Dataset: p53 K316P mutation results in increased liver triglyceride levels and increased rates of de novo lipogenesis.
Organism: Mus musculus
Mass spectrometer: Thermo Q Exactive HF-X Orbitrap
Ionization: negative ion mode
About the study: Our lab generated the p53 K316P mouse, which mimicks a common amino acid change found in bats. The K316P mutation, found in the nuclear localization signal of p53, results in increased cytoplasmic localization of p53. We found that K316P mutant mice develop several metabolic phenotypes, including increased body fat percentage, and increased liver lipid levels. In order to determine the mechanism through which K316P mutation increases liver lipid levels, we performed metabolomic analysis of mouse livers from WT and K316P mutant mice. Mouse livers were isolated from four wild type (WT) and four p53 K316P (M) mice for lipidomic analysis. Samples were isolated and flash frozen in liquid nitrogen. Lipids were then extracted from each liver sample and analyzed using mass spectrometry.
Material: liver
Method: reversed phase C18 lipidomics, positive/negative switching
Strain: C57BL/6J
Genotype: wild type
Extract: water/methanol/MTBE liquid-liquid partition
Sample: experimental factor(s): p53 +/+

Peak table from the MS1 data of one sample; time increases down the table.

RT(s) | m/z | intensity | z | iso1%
754 | 905.7347 | 4.5e5 | 1 | 39
754 | 961.7479 | 4.1e5 | - | -
754 | 1123.7806 | 3.3e5 | - | -
754 | 1665.9588 | 1.9e5 | - | -
754 | 1012.7766 | 1.6e5 | - | -
754 | 279.1638 | 1.4e5 | - | -
754 | 771.5772 | 1.4e5 | - | -
756 | 309.1746 | 9.9e5 | - | -
756 | 1028.7722 | 8.7e5 | - | -
756 | 1009.7496 | 8.6e5 | 1 | 66
756 | 353.2009 | 8.2e5 | - | -
756 | 885.5516 | 7.4e5 | 1 | 53
756 | 397.2273 | 6.0e5 | 1 | 24
756 | 341.1095 | 4.2e5 | - | -
756 | 828.6964 | 4.1e5 | - | -
756 | 321.2110 | 3.6e5 | - | -
756 | 878.6960 | 3.6e5 | - | -
756 | 441.2535 | 3.3e5 | - | -
756 | 1054.7877 | 2.9e5 | - | -
756 | 381.2326 | 2.7e5 | - | -
756 | 485.2797 | 2.3e5 | - | -
756 | 425.2588 | 2.1e5 | - | -
756 | 878.5931 | 1.7e5 | - | -
756 | 423.3277 | 1.6e5 | - | -
756 | 805.5815 | 1.5e5 | - | -
756 | 744.6300 | 1.4e5 | - | -
756 | 812.5402 | 1.4e5 | - | -
756 | 323.0135 | 1.3e5 | - | -
756 | 437.0045 | 9.3e4 | - | -
757 | 722.6683 | 1.2e6 | 1 | 56
757 | 706.6383 | 9.5e5 | 1 | 47
757 | 834.5294 | 7.7e5 | 1 | 47
757 | 696.6090 | 7.6e5 | - | -
757 | 863.6772 | 7.3e5 | 1 | 52
757 | 729.6385 | 6.9e5 | - | -
757 | 738.6628 | 6.4e5 | 1 | 47
757 | 692.6578 | 6.2e5 | 1 | 43
757 | 728.6348 | 5.3e5 | - | -
757 | 736.6072 | 5.1e5 | 1 | 54
757 | 758.6455 | 4.9e5 | 1 | 42
757 | 826.5619 | 4.5e5 | - | -
757 | 768.5497 | 4.5e5 | - | -
757 | 660.6314 | 4.3e5 | 1 | 46
757 | 337.2061 | 3.6e5 | - | -
757 | 850.5633 | 3.4e5 | 1 | 55
757 | 738.5092 | 3.0e5 | 1 | 48
757 | 764.5231 | 2.9e5 | - | -
757 | 1466.9762 | 1.9e5 | - | -
757 | 377.0865 | 1.9e5 | - | -
757 | 421.2273 | 1.9e5 | - | -
757 | 755.6568 | 1.5e5 | - | -
757 | 323.1901 | 1.5e5 | - | -
757 | 446.9891 | 1.4e5 | - | -
757 | 845.0739 | 1.3e5 | - | -
757 | 455.0143 | 1.3e5 | - | -
757 | 374.9890 | 1.2e5 | - | -
757 | 533.0431 | 1.1e5 | - | -
757 | 283.2647 | 1.0e5 | - | -
757 | 240.9899 | 1.0e5 | - | -
758 | 941.6956 | 1.2e6 | 1 | 55
758 | 1009.6845 | 3.4e5 | 1 | 51
758 | 1035.7670 | 2.5e5 | 1 | 88
758 | 780.6359 | 2.1e5 | - | -
758 | 872.7196 | 2.1e5 | - | -
758 | 1201.8381 | 1.9e5 | - | -
758 | 1091.7546 | 1.6e5 | - | -
758 | 806.4981 | 1.3e5 | - | -
758 | 845.6113 | 1.2e5 | - | -
758 | 529.0303 | 1.1e5 | - | -
758 | 491.0138 | 1.0e5 | - | -
758 | 499.0207 | 9.6e4 | - | -
758 | 724.5034 | 8.2e4 | - | -
760 | 1216.8317 | 1.7e5 | - | -
760 | 814.6392 | 1.4e5 | - | -
760 | 418.9943 | 1.2e5 | - | -
760 | 1765.9462 | 1.2e5 | - | -
760 | 463.0012 | 1.2e5 | - | -
760 | 464.9980 | 1.2e5 | - | -
760 | 471.0075 | 1.1e5 | - | -
760 | 370.9947 | 1.1e5 | - | -
760 | 537.0177 | 1.1e5 | - | -
760 | 531.0264 | 1.1e5 | - | -
760 | 439.0192 | 9.8e4 | - | -
760 | 461.0044 | 9.4e4 | - | -
760 | 379.0007 | 9.2e4 | - | -
761 | 748.6088 | 1.4e6 | 1 | 53
761 | 779.5384 | 8.8e5 | 1 | 53
761 | 378.3746 | 7.7e5 | - | -
761 | 769.5105 | 5.1e5 | 1 | 57
761 | 759.4805 | 4.6e5 | 1 | 48
761 | 604.6051 | 3.0e5 | - | -
761 | 724.6480 | 2.9e5 | 1 | 50
761 | 832.5122 | 2.6e5 | - | -
761 | 497.0962 | 2.5e5 | - | -
761 | 901.7744 | 1.9e5 | - | -
761 | 267.1440 | 1.5e5 | - | -
761 | 1125.7902 | 1.3e5 | - | -
761 | 469.0294 | 1.2e5 | - | -
761 | 331.0219 | 1.1e5 | - | -
763 | 784.6243 | 3.1e5 | - | -
763 | 759.7612 | 2.1e5 | - | -
763 | 700.6037 | 2.0e5 | - | -
763 | 318.9825 | 1.6e5 | - | -
763 | 857.6267 | 1.6e5 | - | -
763 | 555.0082 | 1.3e5 | - | -
763 | 810.6430 | 1.3e5 | - | -
763 | 569.0245 | 1.2e5 | - | -
763 | 479.0137 | 1.1e5 | - | -
763 | 856.5148 | 1.1e5 | - | -
763 | 280.9846 | 1.1e5 | - | -
763 | 292.9842 | 1.1e5 | - | -
763 | 326.9884 | 1.1e5 | - | -
763 | 482.9888 | 1.1e5 | - | -
763 | 395.0140 | 1.0e5 | - | -
763 | 421.0103 | 8.8e4 | - | -
763 | 367.0011 | 8.5e4 | - | -
763 | 218.9879 | 8.4e4 | - | -
763 | 399.0072 | 8.3e4 | - | -
763 | 312.9915 | 8.1e4 | - | -
763 | 387.0073 | 7.8e4 | - | -
764 | 824.7000 | 6.7e5 | 1 | 57
764 | 664.6264 | 6.7e5 | 1 | 42
764 | 732.6314 | 2.8e5 | - | -
764 | 1365.9757 | 2.1e5 | - | -
764 | 322.9935 | 1.2e5 | - | -
764 | 411.0067 | 1.1e5 | - | -
764 | 282.9816 | 1.1e5 | - | -
764 | 427.0007 | 1.1e5 | - | -
764 | 447.0076 | 9.9e4 | - | -
764 | 500.9982 | 8.4e4 | - | -
765 | 890.6884 | 1.2e6 | 1 | 63
765 | 1004.7710 | 1.1e6 | 1 | 76
765 | 916.7034 | 1.0e6 | 1 | 48
765 | 1030.7866 | 6.3e5 | 1 | 73
765 | 870.7056 | 5.8e5 | 1 | 63
765 | 830.6652 | 3.6e5 | - | -
765 | 786.6384 | 3.2e5 | 1 | 58
765 | 1417.9172 | 2.7e5 | 1 | 102
765 | 1694.4198 | 1.7e5 | - | -
765 | 836.6539 | 1.6e5 | - | -
765 | 532.2144 | 1.5e5 | - | -
765 | 439.0014 | 1.1e5 | - | -
765 | 475.0008 | 1.0e5 | - | -
765 | 515.0333 | 9.2e4 | - | -
765 | 425.0042 | 9.2e4 | - | -
765 | 782.4977 | 8.7e4 | - | -
765 | 481.0299 | 7.8e4 | - | -
767 | 523.0003 | 1.0e5 | - | -
767 | 529.0105 | 7.7e4 | - | -
768 | 1463.9626 | 3.2e5 | 1 | 97
768 | 1468.9349 | 1.8e5 | - | -
768 | 396.9913 | 1.0e5 | - | -
768 | 419.0125 | 7.8e4 | - | -
769 | 259.0174 | 1.6e5 | - | -
769 | 943.7205 | 1.4e5 | - | -
769 | 417.0172 | 1.0e5 | - | -
769 | 501.0366 | 1.0e5 | - | -
769 | 487.0012 | 9.7e4 | - | -
769 | 1075.0742 | 9.2e4 | - | -
769 | 394.9953 | 8.3e4 | - | -
769 | 442.9952 | 7.7e4 | - | -
771 | 1443.9330 | 9.0e5 | - | -
771 | 1494.9517 | 7.0e5 | - | -
771 | 1012.7753 | 5.0e5 | 1 | 61
771 | 545.0050 | 9.7e4 | - | -
772 | 682.6359 | 9.7e5 | 1 | 41
772 | 636.6309 | 6.7e5 | - | -
772 | 736.6832 | 6.1e5 | 1 | 60
772 | 680.6550 | 4.5e5 | - | -
772 | 955.7112 | 3.6e5 | - | -
772 | 1466.9118 | 2.4e5 | - | -
772 | 863.6033 | 1.8e5 | - | -
772 | 284.9970 | 1.0e5 | - | -
773 | 720.6518 | 3.0e5 | - | -
773 | 752.6780 | 2.2e5 | - | -
773 | 300.9914 | 1.5e5 | - | -
775 | 828.6522 | 8.6e5 | 1 | 56
775 | 783.5257 | 5.5e5 | 1 | 58
775 | 1387.1549 | 4.6e5 | 1 | 79
775 | 773.4963 | 4.5e5 | - | -
775 | 744.5551 | 3.0e5 | - | -
775 | 326.1880 | 2.8e5 | - | -
775 | 714.5095 | 2.3e5 | - | -
775 | 828.5753 | 2.1e5 | - | -
775 | 864.5388 | 1.9e5 | - | -
775 | 373.0106 | 1.8e5 | - | -
775 | 833.5146 | 1.8e5 | - | -
775 | 852.5742 | 1.6e5 | - | -
775 | 672.4710 | 1.5e5 | - | -
775 | 451.0194 | 1.3e5 | - | -
775 | 489.0162 | 1.3e5 | - | -
775 | 315.0072 | 1.2e5 | - | -
776 | 870.6391 | 9.4e5 | 1 | 63
776 | 618.6197 | 8.2e5 | - | -
776 | 1306.2553 | 7.2e5 | - | -
776 | 616.6046 | 7.0e5 | - | -
776 | 600.6102 | 5.7e5 | - | -
776 | 738.6622 | 4.4e5 | - | -
776 | 914.7858 | 4.2e5 | - | -
776 | 1367.9009 | 3.9e5 | 1 | 78
776 | 739.6669 | 3.5e5 | - | -
776 | 681.0366 | 3.4e5 | - | -
776 | 278.9869 | 2.1e5 | - | -
776 | 312.1723 | 2.0e5 | - | -
776 | 340.2036 | 1.9e5 | - | -
776 | 298.0720 | 1.8e5 | - | -
776 | 236.9958 | 1.6e5 | - | -
776 | 830.4982 | 1.5e5 | - | -
776 | 248.9958 | 1.5e5 | - | -
776 | 403.0007 | 1.4e5 | - | -
776 | 680.0353 | 1.3e5 | - | -
776 | 351.0066 | 1.1e5 | - | -
778 | 678.6414 | 5.2e5 | - | -
778 | 1014.7904 | 4.3e5 | 1 | 51
778 | 254.9864 | 2.3e5 | - | -
778 | 473.0042 | 2.0e5 | - | -
778 | 431.0129 | 1.6e5 | - | -
778 | 391.0012 | 1.5e5 | - | -
778 | 324.9910 | 1.5e5 | - | -
778 | 786.5267 | 1.4e5 | - | -
778 | 298.9935 | 1.3e5 | - | -
778 | 283.0010 | 1.2e5 | - | -
778 | 334.9942 | 1.2e5 | - | -
778 | 333.1357 | 1.0e5 | - | -
779 | 1393.9165 | 8.1e5 | 1 | 74
779 | 710.6674 | 7.4e5 | 1 | 52
779 | 775.4938 | 3.9e5 | 1 | 54
779 | 863.5106 | 3.5e5 | - | -
779 | 1103.7963 | 2.7e5 | - | -
779 | 487.0203 | 1.6e5 | - | -
779 | 490.9953 | 1.4e5 | - | -
779 | 312.9190 | 1.3e5 | - | -
780 | 1441.9167 | 1.4e6 | 1 | 83
780 | 988.7763 | 8.9e5 | 1 | 67
780 | 774.4992 | 3.0e5 | - | -
780 | 1200.8339 | 2.7e5 | - | -
780 | 216.9891 | 2.0e5 | - | -
780 | 306.9995 | 1.3e5 | - | -
782 | 1492.9364 | 6.3e5 | - | -
782 | 1483.9018 | 6.2e5 | 1 | 96
782 | 1525.8896 | 5.3e5 | 1 | 107
782 | 862.6018 | 4.5e5 | - | -
782 | 1011.7656 | 3.7e5 | - | -
782 | 1544.8659 | 2.8e5 | 1 | 122
782 | 1612.8579 | 1.9e5 | 1 | 80
782 | 1739.8879 | 1.6e5 | 1 | 104
782 | 389.0044 | 1.3e5 | - | -
782 | 483.0082 | 1.3e5 | - | -
782 | 397.0104 | 9.8e4 | - | -
783 | 1553.9069 | 4.5e5 | - | -
783 | 722.4732 | 3.0e5 | 2 | 98
783 | 532.2146 | 2.8e5 | - | -
783 | 763.5136 | 2.5e5 | - | -
783 | 1619.8805 | 2.4e5 | 1 | 107
783 | 473.2832 | 2.4e5 | - | -
783 | 1134.7531 | 2.2e5 | - | -
783 | 322.9937 | 1.7e5 | - | -
783 | 413.0038 | 1.4e5 | - | -
783 | 519.0267 | 1.3e5 | - | -
783 | 249.9782 | 1.3e5 | - | -
783 | 493.0106 | 1.3e5 | - | -
783 | 471.0078 | 1.2e5 | - | -
783 | 432.9918 | 1.1e5 | - | -
784 | 1603.9095 | 8.8e5 | 1 | 78
784 | 1593.8792 | 3.7e5 | 1 | 115
784 | 1602.9203 | 3.4e5 | - | -
784 | 1671.9014 | 3.2e5 | 1 | 97
784 | 297.1531 | 3.0e5 | - | -
784 | 341.0038 | 2.0e5 | - | -
784 | 452.0373 | 1.7e5 | - | -
784 | 725.6437 | 1.7e5 | - | -
784 | 864.5200 | 1.6e5 | - | -
784 | 756.6682 | 1.5e5 | - | -
784 | 455.0143 | 1.4e5 | - | -
784 | 259.0173 | 1.3e5 | - | -
784 | 408.9924 | 1.1e5 | - | -
784 | 244.9840 | 9.2e4 | - | -
786 | 1585.9372 | 1.2e6 | 1 | 108
786 | 686.6252 | 8.2e5 | - | -
786 | 1533.9178 | 4.9e5 | 1 | 100
786 | 1653.9310 | 4.9e5 | 1 | 97
786 | 1576.9098 | 3.1e5 | 1 | 120
786 | 1662.8751 | 2.9e5 | - | -
786 | 827.5664 | 1.8e5 | - | -
786 | 445.0104 | 1.5e5 | - | -
786 | 356.9979 | 1.3e5 | - | -
786 | 419.0128 | 1.2e5 | - | -
787 | 694.6733 | 5.9e5 | 1 | 51
787 | 740.6782 | 3.8e5 | - | -
787 | 1151.8120 | 3.2e5 | - | -
787 | 747.4816 | 3.2e5 | 1 | 66
787 | 766.6957 | 3.1e5 | - | -
787 | 791.5451 | 1.6e5 | - | -
787 | 313.0479 | 1.6e5 | - | -
787 | 379.0007 | 1.4e5 | - | -
787 | 405.0166 | 1.3e5 | - | -
788 | 1455.9332 | 7.9e5 | 1 | 82
788 | 1543.9663 | 3.8e5 | 1 | 87
788 | 1407.9363 | 3.3e5 | 1 | 94
788 | 1102.7902 | 3.2e5 | - | -
788 | 1843.4622 | 2.5e5 | - | -
788 | 266.9866 | 2.1e5 | - | -
788 | 1645.8926 | 2.1e5 | - | -
788 | 350.1258 | 1.6e5 | - | -
788 | 435.0241 | 1.4e5 | - | -
788 | 537.0175 | 1.4e5 | - | -
788 | 845.0736 | 1.3e5 | - | -
790 | 662.6470 | 9.1e5 | 1 | 47
790 | 698.6243 | 6.8e5 | 1 | 61
790 | 1578.9190 | 5.6e5 | - | -
790 | 1551.8986 | 5.0e5 | 1 | 98
790 | 1588.9506 | 4.1e5 | - | -
790 | 235.9260 | 1.6e5 | - | -
790 | 909.0343 | 1.6e5 | - | -
790 | 332.9978 | 1.2e5 | - | -
791 | 1500.9916 | 1.3e6 | 1 | 44
791 | 339.2002 | 7.8e5 | - | -
791 | 1510.9264 | 6.1e5 | - | -
791 | 397.2271 | 5.8e5 | - | -
791 | 692.6573 | 5.8e5 | - | -
791 | 1629.9234 | 5.3e5 | - | -
791 | 1565.9588 | 2.6e5 | - | -
791 | 242.1761 | 2.1e5 | - | -
793 | 1417.9163 | 1.0e6 | 1 | 131
793 | 1369.9189 | 8.9e5 | 1 | 93
795 | 1532.9322 | 6.3e5 | - | -
797 | 302.2021 | 1.4e6 | - | -
797 | 1475.4249 | 9.9e5 | - | -
797 | 682.0412 | 8.3e5 | - | -
798 | 1543.8910 | 8.8e5 | - | -
801 | 681.0354 | 3.7e5 | - | -
803 | 1519.9582 | 9.3e5 | 1 | 95
803 | 1553.9120 | 8.0e5 | 1 | 113
803 | 1511.9345 | 7.9e5 | 1 | 84
803 | 722.6684 | 5.8e5 | - | -
805 | 1563.9536 | 1.3e6 | 1 | 76
805 | 679.9822 | 1.1e6 | - | -
805 | 1605.9198 | 1.1e6 | 1 | 102
805 | 677.9821 | 9.8e5 | - | -
805 | 885.5515 | 6.6e5 | - | -
805 | 762.5085 | 6.0e5 | - | -
805 | 1527.9103 | 5.9e5 | 1 | 122
805 | 738.6998 | 5.0e5 | - | -
805 | 266.1516 | 4.4e5 | - | -
805 | 497.0957 | 4.1e5 | - | -
805 | 381.2320 | 3.5e5 | - | -
805 | 835.5335 | 3.1e5 | - | -
805 | 294.1829 | 3.1e5 | - | -
805 | 1200.8400 | 2.2e5 | - | -
806 | 1457.9477 | 1.3e6 | 1 | 68
806 | 1409.9531 | 1.2e6 | 1 | 96
806 | 1483.9590 | 4.9e5 | - | -
806 | 854.5921 | 3.7e5 | - | -
806 | 1518.9453 | 3.0e5 | - | -
807 | 231.9315 | 3.9e5 | - | -
809 | 1527.0150 | 9.4e5 | 1 | 44
809 | 834.5298 | 4.9e5 | - | -
809 | 859.6932 | 3.5e5 | - | -
809 | 341.1091 | 3.2e5 | - | -
810 | 1419.9304 | 1.2e6 | 1 | 81
810 | 711.4796 | 8.7e5 | 2 | 99
811 | 1607.9315 | 5.8e5 | - | -
811 | 1530.9172 | 5.6e5 | - | -
813 | 1548.9006 | 8.4e5 | 1 | 111
813 | 863.6892 | 6.0e5 | - | -
813 | 862.6873 | 5.5e5 | - | -
813 | 1371.9321 | 5.1e5 | 1 | 94
814 | 218.7347 | 1.2e6 | - | -
814 | 302.2020 | 5.4e5 | - | -
814 | 299.0686 | 4.2e5 | - | -
814 | 337.2057 | 3.8e5 | - | -
814 | 254.9867 | 3.5e5 | - | -
814 | 303.0269 | 3.3e5 | - | -
815 | 1799.1152 | 5.4e5 | - | -
817 | 218.7404 | 5.9e5 | - | -
817 | 1517.9457 | 5.2e5 | - | -
817 | 1531.9183 | 4.7e5 | - | -
817 | 1634.9606 | 4.3e5 | - | -
818 | 1513.9443 | 1.3e6 | 1 | 90
818 | 1555.9261 | 7.5e5 | 1 | 90
818 | 863.5167 | 5.1e5 | - | -
818 | 397.2269 | 4.5e5 | - | -
818 | 381.2319 | 2.9e5 | - | -
819 | 1523.9927 | 1.3e6 | 1 | 86
819 | 353.2006 | 6.2e5 | - | -
819 | 1189.3653 | 4.3e5 | - | -
819 | 1608.9418 | 4.2e5 | - | -
819 | 811.5338 | 3.3e5 | - | -
819 | 267.1440 | 2.1e5 | - | -
821 | 1521.9737 | 3.3e5 | - | -
821 | 1135.7585 | 2.0e5 | - | -
822 | 1411.9655 | 1.0e6 | 1 | 100
822 | 1459.9654 | 5.0e5 | 1 | 97
822 | 1433.9475 | 3.5e5 | 1 | 91
822 | 1538.9422 | 3.3e5 | - | -
822 | 886.5550 | 2.8e5 | - | -
822 | 1529.0304 | 2.4e5 | - | -
822 | 377.0862 | 1.9e5 | - | -
822 | 440.9990 | 1.9e5 | - | -
822 | 455.0141 | 1.4e5 | - | -
